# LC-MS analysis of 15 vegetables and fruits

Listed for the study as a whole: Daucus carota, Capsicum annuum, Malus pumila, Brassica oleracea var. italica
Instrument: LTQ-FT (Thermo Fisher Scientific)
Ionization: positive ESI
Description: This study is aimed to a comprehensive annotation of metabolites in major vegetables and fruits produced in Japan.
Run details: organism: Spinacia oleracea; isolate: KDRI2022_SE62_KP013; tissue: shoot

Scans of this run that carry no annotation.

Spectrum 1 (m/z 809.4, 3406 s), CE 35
779.3/100,778.3/65,761.3/1

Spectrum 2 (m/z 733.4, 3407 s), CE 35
716.2/100,715.4/50,688.2/27,687.5/21,670.4/16,454.2/15
436.2/11,701.9/10,698.2/8,453.3/7

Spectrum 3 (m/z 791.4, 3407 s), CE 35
760.4/100,774.1/59,746.4/37,438.3/32,716.2/19,437.6/11
630.4/10,688.5/8,454.7/7,392.4/6

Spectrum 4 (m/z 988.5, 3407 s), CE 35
970.4/100,811.9/69,889.4/60,762.7/56,971.7/54,447.4/35
509.1/33,945.5/22,546.4/20,767.2/18

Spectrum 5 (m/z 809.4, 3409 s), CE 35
632.7/100,768.5/95,655.3/93,791.2/71,646.4/48

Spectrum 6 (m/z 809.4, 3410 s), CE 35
779.3/100,778.3/88,760.3/2,793.3/1,761.2/1,792.2/1

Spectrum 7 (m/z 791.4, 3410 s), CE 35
760.3/100,774.3/54,746.0/39,437.3/36,438.3/29,746.6/19
456.3/13,698.2/12,614.4/12,728.4/11

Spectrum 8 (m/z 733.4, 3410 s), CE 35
716.1/100,715.1/39,687.6/19,698.3/19,688.3/15,669.9/12
456.1/10,436.3/10,454.3/10,453.5/10

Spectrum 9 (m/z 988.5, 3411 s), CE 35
731.3/100,920.4/98,952.7/87,772.7/84,959.2/83,546.1/68
437.2/50,826.4/47,407.5/44,391.3/44

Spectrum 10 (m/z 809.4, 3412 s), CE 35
777.4/100,791.6/92,588.4/62,497.5/28,486.9/21,633.4/17
719.6/15,632.4/8

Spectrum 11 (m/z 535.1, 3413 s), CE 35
359.1/100

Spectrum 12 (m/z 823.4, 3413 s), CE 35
711.3/100,805.3/78,661.5/52,791.4/24,344.3/24,691.2/21
300.9/13,625.0/12,432.9/12,416.0/11

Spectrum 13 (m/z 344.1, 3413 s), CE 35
176.9/100,144.9/6,330.1/4

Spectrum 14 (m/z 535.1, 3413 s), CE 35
360.1/100,359.0/40

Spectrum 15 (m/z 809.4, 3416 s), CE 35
675.4/100,743.0/88,570.3/86,791.2/83,610.2/68,646.6/46
473.2/43,809.7/26,632.4/22,777.3/12

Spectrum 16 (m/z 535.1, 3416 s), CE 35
359.1/100

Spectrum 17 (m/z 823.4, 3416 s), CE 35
806.3/100,805.3/90,574.9/77,733.2/70,526.5/57,739.5/53
690.5/46,700.5/42,661.2/42,804.6/35

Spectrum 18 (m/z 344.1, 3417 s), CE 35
176.9/100,144.9/7,330.1/4

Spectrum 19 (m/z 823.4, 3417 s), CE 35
796.1/100,780.5/90,792.5/59,751.0/45,807.8/40,806.5/38
759.9/37,629.8/36,662.1/34,576.3/32

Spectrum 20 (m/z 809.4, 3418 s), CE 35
778.3/100,792.1/1,760.3/1

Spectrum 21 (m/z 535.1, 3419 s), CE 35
359.1/100

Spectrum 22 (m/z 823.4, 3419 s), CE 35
661.4/100,611.3/71,791.2/47,597.7/44,805.1/44,778.6/42
635.2/37,779.5/25,480.3/23,647.2/20

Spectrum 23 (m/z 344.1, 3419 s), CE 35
176.9/100,144.9/6,330.0/5,325.3/1

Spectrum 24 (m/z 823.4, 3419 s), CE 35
806.3/100,802.6/97,792.5/91,535.4/81,778.3/62,531.1/60
647.9/57,534.6/51,647.3/46,470.3/42

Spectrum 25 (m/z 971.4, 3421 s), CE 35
655.3/100,587.3/82,579.2/38,952.3/31,612.2/25

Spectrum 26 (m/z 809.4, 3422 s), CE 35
778.3/100,734.2/3,645.3/2,236.0/2,793.1/1,633.7/1
615.6/1,635.4/1,462.2/1

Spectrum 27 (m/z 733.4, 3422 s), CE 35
715.2/100,687.2/41,669.2/17,435.3/17,453.4/16,455.3/9
697.2/7,700.6/6,701.4/6,576.2/6

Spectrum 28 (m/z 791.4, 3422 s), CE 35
437.3/100,773.1/83,745.3/67,759.2/34,715.2/22,455.3/18
625.5/13,391.2/13,670.5/10,555.2/10

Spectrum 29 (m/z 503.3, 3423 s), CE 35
457.2/100,485.2/29,441.2/20,439.2/20,423.2/18,203.1/8
484.5/6,377.4/2,395.5/2,405.3/2

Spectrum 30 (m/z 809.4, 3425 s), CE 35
778.3/100,809.6/14,630.8/10,473.2/10,737.4/9,751.4/9
475.9/6,538.4/5,735.5/4

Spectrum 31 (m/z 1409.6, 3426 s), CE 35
1127.0/100

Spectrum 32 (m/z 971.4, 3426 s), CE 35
745.4/100,971.1/58

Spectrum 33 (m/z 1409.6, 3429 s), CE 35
1409.6/100

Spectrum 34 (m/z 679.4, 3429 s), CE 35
647.3/100,522.1/77,661.2/40,359.2/19,643.2/18,629.3/13
635.2/13,337.1/9,633.1/9,464.1/8

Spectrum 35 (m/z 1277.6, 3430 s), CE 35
1263.2/100

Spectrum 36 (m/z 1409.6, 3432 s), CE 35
1409.4/100

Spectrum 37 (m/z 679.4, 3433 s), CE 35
647.2/100,522.1/50,661.4/46,359.0/36,603.3/28,660.7/27
524.2/19,490.2/19,629.2/13,635.3/12

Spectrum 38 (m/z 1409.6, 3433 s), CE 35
750.4/100,1231.8/79

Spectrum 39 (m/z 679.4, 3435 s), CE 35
647.3/100,522.2/63,359.1/38,661.2/37,629.2/26,611.3/18
617.5/18,603.5/15,490.1/14,464.3/14

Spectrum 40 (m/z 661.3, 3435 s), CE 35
504.2/100,629.3/19,460.3/11,643.1/7,506.3/6,611.2/4
472.3/3,538.3/2,446.3/2,625.2/2

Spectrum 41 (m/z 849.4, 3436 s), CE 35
457.3/100,421.4/41,411.5/40,439.2/37,395.4/30,347.0/28
817.6/18,789.6/17,365.5/16,449.2/14

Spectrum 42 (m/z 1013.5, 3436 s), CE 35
976.5/100,851.7/84

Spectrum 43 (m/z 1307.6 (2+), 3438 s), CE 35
1307.0/100

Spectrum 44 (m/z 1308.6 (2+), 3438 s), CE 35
1232.7/100,883.7/29

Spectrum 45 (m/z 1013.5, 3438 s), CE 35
921.3/100

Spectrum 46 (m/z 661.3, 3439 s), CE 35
504.2/100,629.2/24,460.2/12,643.1/10,506.2/6,457.1/5
611.4/3,615.4/2,446.3/2,617.4/2

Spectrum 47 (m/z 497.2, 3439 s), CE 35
335.0/100,317.0/91,189.0/84,479.0/82,299.1/44,239.0/23
221.0/17,171.0/17,257.0/14,273.0/14

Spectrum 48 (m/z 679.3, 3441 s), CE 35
359.1/100,522.1/99,647.3/42,661.0/33,508.1/28,629.1/27
670.6/25,635.4/25,611.2/21,343.8/18

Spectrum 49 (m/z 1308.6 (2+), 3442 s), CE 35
965.0/100,1121.5/38

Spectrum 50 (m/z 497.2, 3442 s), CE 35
317.1/100,335.0/83,189.0/69,479.0/65,299.1/36,171.0/26
239.0/19,221.0/14,273.0/13,255.0/12

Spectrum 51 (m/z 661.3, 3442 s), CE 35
504.2/100,629.3/21,643.1/17,460.5/12,353.2/5,492.2/4
615.5/4,506.3/4,642.2/3,609.1/3

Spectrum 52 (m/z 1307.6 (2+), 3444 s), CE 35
871.7/100

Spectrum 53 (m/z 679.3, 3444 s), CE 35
522.1/100,647.3/79,643.3/60,359.2/41,611.4/39,420.2/18
344.0/15,603.3/14,348.2/14,347.4/14

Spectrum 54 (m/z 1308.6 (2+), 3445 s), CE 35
1078.1/100,908.2/35

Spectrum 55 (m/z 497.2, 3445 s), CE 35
335.1/100,479.0/89,188.9/80,317.1/78,299.1/50,171.0/31
257.0/19,255.0/18,221.0/17,239.1/14

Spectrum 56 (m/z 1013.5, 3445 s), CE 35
750.6/100

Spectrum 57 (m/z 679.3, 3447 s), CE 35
522.1/100,647.3/64,661.1/61,359.1/56,629.2/30,643.2/25
490.3/25,353.1/16,662.3/15,344.1/14

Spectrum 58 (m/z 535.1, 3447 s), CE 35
359.1/100,345.1/29

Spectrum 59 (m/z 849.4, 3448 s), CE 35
457.2/100,439.3/58,411.3/48,421.3/48,393.3/35,395.2/28
633.2/21,587.2/19,789.4/19,485.2/15

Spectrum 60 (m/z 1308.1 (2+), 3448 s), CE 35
1063.7/100

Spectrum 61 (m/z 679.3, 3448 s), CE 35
523.2/100,648.2/92,644.3/77,491.3/47,360.1/33,507.2/33
345.1/32,557.4/31,620.3/24,612.2/23

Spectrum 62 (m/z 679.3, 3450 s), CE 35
522.2/100,647.2/66,643.2/42,359.2/33,490.3/28,661.2/28
628.9/27,611.1/21,344.2/16,612.3/12

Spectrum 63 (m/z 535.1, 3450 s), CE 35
359.1/100,345.1/25

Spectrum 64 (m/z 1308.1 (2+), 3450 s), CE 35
1119.4/100

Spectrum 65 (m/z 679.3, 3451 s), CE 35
523.1/100,662.2/96,491.2/60,648.3/40,522.2/35,663.7/32
644.1/23,629.9/22,442.4/19,349.1/19

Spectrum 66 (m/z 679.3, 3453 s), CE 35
522.1/100,661.0/51,647.2/44,643.3/21,490.1/18,629.3/13
347.2/11,611.2/11,508.0/6,635.5/5

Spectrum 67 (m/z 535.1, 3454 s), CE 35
359.1/100,345.1/19

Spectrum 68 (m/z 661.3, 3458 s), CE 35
507.3/100,505.3/88,630.3/87,644.3/63,539.1/50,506.3/26
504.2/19,538.4/17,643.4/10,496.1/9

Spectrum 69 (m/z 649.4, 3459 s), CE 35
345.0/100,330.1/6,521.2/6,631.3/3,346.0/2,617.2/2
602.8/1,457.1/1

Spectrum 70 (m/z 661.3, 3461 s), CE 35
507.3/100,630.1/79,644.3/76,505.2/58,506.6/43,504.2/21
539.1/13,538.2/13,645.6/12,634.3/10

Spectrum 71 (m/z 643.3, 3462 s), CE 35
611.2/100,506.3/12,303.2/11,474.2/2,522.2/2,341.1/2
625.3/2,285.2/1,243.2/1

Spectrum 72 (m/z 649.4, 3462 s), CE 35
345.1/100,521.1/6,330.1/5,631.2/3,457.1/1,617.4/1

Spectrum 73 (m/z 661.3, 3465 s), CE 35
643.2/100,506.2/82,504.3/39,629.2/39,642.2/20,538.3/16
628.2/10,611.1/9,522.1/8,537.6/7

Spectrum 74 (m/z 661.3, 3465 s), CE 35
507.3/100,644.3/50,505.3/46,506.3/36,630.3/28,629.7/18
504.3/16,538.8/13,612.1/12,616.4/8

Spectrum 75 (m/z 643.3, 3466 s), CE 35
611.2/100,506.2/11,303.2/11,474.2/2,522.2/2,625.3/2
341.0/2,285.2/1

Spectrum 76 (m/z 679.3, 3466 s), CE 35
522.1/100,643.1/43,647.2/42,661.0/37,490.2/21,457.2/9
603.2/9,628.9/9,347.2/8,464.3/7

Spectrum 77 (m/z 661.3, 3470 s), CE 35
506.2/100,643.2/83,504.2/39,629.2/31,642.4/16,538.2/15
611.3/9,628.4/8,476.3/7,615.2/6

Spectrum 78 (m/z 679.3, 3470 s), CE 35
522.1/100,647.2/55,643.1/37,661.2/24,629.2/13,457.3/13
503.1/12,490.3/10,660.6/8,646.1/6

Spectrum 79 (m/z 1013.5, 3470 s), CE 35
705.4/100,825.4/77,963.0/77,682.2/70,613.0/50,363.1/38
763.4/36,685.6/34,703.4/19

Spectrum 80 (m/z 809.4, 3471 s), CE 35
777.4/100,737.8/25,622.6/23,629.3/22,673.0/21,773.6/18
660.9/16,575.1/15,791.5/14,335.1/13

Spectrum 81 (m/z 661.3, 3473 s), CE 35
506.3/100,643.3/69,629.1/45,504.3/43,538.1/19,505.7/13
642.5/10,522.3/9,633.2/9,611.1/8

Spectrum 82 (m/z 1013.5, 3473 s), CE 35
995.2/100,703.1/62,843.1/40,716.3/40,720.1/36,609.3/36
806.3/32,462.3/32,543.3/22,799.5/18

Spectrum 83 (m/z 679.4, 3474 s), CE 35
522.1/100,661.1/72,647.3/71,643.1/40,629.3/32,503.1/24
490.2/18,611.1/16,526.2/16,615.2/15

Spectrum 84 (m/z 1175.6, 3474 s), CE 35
1121.7/100,1160.3/41,1132.6/38,999.1/38,1108.6/32,1118.9/13
1158.8/12

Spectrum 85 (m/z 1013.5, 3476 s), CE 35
957.4/100,969.5/74,616.8/69,641.4/62,880.3/59,981.4/58
537.3/48,699.1/37,995.5/37,833.5/30

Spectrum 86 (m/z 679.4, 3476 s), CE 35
647.1/100,522.3/92,643.2/71,661.1/63,503.0/46,629.1/33
457.2/25,635.2/15,508.1/12,526.3/12

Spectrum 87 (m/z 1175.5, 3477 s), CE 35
1127.7/100,1048.5/94,1152.7/92,1136.8/60,520.4/59,1045.8/33
1031.2/19,1099.5/16,1157.8/9

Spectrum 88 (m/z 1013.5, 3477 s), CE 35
766.5/100,1013.9/85,834.6/72,364.4/68,838.1/47,718.6/31
867.4/26,852.3/26,884.3/19,981.8/17

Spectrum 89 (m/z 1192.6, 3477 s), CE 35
1148.0/100

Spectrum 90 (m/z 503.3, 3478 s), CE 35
485.2/100,331.4/43,405.3/43,457.2/39,460.4/33,367.3/29
330.8/29,444.2/22,355.3/22,335.0/17

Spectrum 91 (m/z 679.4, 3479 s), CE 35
643.1/100,522.0/95,647.2/88,661.0/67,635.2/42,503.0/30
629.3/28,526.1/25,611.2/24,457.2/17

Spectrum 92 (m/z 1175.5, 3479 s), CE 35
1069.6/100,1136.4/91,677.2/80,1036.8/80,1141.7/68,1105.2/51
1104.2/48,795.0/40,1003.1/37,788.2/24

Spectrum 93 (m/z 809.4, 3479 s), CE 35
791.1/100,704.7/54,754.6/34,510.3/31,776.4/28,633.2/25
733.2/19,745.1/18,763.1/18,753.3/14

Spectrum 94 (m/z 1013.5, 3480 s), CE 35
806.6/100,827.4/85,853.5/82,936.5/73,471.4/68,831.3/41
852.2/40,887.4/34,702.4/33,812.6/32

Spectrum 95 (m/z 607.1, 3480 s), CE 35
359.1/100

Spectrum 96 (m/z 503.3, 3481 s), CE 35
485.3/100,331.1/90,405.3/84,387.2/67,476.3/53,472.2/47
335.1/45,457.4/43,459.2/31,460.1/30

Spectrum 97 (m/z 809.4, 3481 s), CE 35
777.1/100,791.2/94,792.3/94,759.4/82,643.5/58,765.5/44
494.3/41,787.9/39,473.2/35,599.0/28

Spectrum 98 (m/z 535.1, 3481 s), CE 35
359.1/100,345.2/1

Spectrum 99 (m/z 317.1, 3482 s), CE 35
302.0/100,152.9/14,303.1/10,164.9/5,299.1/2,275.1/1
133.0/1,317.0/1

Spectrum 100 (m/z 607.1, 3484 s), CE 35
359.1/100

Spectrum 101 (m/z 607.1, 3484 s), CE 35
360.1/100,359.1/62,564.0/1

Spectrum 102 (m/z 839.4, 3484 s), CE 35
676.3/100,431.3/86,578.3/68,376.2/67,677.4/39,269.2/36
662.4/27,579.5/21,415.3/17,820.5/16

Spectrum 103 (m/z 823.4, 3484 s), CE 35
791.2/100,805.0/61,661.3/45,629.1/40,787.3/27,580.3/19
777.2/18,352.2/17,647.4/17,725.4/16

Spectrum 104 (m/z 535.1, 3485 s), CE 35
359.1/100

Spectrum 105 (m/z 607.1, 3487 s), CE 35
359.1/100

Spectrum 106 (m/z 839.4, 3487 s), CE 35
676.4/100,431.2/83,578.4/53,376.2/44,677.4/32,269.2/31
740.3/22,662.5/20,432.3/19,821.2/16

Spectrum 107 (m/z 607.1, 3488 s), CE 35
360.1/100,359.1/61,564.1/1

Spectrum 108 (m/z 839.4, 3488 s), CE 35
431.2/100,677.5/100,432.3/75,663.1/66,579.4/52,808.3/52
269.2/45,678.5/44,415.4/38,821.6/37

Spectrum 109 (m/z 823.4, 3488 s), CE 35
791.3/100,805.2/69,661.1/56,443.1/22,741.8/22,786.3/22
793.5/15,415.1/13,700.2/13,773.6/12

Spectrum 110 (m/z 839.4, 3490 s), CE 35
431.2/100,578.3/85,676.4/84,677.3/76,376.2/53,415.4/36
662.5/32,269.1/30,740.4/27,579.4/24

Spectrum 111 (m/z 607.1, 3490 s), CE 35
360.1/100,359.1/60,564.1/1

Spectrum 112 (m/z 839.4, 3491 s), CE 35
579.5/100,431.2/83,432.3/81,677.4/75,678.3/41,676.4/40
376.3/37,415.4/33,269.2/32,663.4/30

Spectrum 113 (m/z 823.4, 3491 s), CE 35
791.3/100,661.1/57,805.2/46,629.2/25,643.3/23,789.9/15
758.4/13,469.3/13,617.3/12,423.6/10

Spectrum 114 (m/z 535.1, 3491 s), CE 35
359.1/100

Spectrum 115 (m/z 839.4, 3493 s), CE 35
676.9/100,579.4/77,578.4/70,822.6/45,431.3/43,663.4/37
416.4/34,741.3/33,432.3/25,415.4/25

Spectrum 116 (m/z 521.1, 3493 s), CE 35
345.1/100

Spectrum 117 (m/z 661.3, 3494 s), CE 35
507.4/100,506.4/43,505.3/42,644.1/35,630.1/35,504.2/11
523.4/10,477.3/7,539.3/6,612.2/6

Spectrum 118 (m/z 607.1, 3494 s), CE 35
361.1/100,359.1/66,360.1/65,565.1/2,346.1/1
